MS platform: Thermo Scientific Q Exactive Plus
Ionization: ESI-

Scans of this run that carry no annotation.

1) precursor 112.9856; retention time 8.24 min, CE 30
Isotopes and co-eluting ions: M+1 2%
50.096:908 77.697:928 80.720:999 88.158:922

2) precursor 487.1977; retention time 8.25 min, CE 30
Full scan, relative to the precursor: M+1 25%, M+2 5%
57.035:145 121.066:215 135.160:118 235.109:125 260.851:126 279.176:129 371.187:225 409.071:132 413.197:999 425.196:334 443.206:419

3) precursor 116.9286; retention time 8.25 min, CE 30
54.220:823 67.735:862 68.998:867 82.049:925 91.753:842 97.441:999

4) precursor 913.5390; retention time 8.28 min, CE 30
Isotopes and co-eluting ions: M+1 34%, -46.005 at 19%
159.849:686 277.834:717 398.082:780 527.120:749 869.191:999

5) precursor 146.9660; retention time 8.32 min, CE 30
61.988:999 68.028:183 87.925:55 102.948:141

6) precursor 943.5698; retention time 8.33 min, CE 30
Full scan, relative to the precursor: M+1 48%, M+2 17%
81.941:595 91.023:542 241.057:608 283.738:671 318.997:685 459.993:621 557.897:632 657.031:656 772.702:999

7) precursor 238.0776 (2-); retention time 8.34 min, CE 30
96.960:762 137.024:61 145.900:287 192.959:98 193.962:145 194.960:72 209.904:331 238.078:999 263.485:26 275.054:25 316.063:26 379.195:114 380.195:38 462.779:29

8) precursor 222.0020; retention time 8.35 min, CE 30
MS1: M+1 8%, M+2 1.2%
61.988:136 93.034:145 137.024:999

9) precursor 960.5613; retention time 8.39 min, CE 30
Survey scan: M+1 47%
71.963:794 120.988:746 165.105:829 194.044:882 341.385:949 381.325:922 524.886:999 750.351:844 771.918:933

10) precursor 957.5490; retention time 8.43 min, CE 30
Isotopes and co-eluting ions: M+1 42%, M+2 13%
67.979:999 67.982:959 653.493:403 772.237:470

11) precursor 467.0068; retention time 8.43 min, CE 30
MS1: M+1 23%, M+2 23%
61.988:51 137.025:48 137.131:46 208.954:109 240.996:279 259.007:206 284.986:321 327.008:44 328.975:999 329.978:90 375.378:47 376.126:47 389.093:49 457.554:57

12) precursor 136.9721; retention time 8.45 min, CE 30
93.034:999
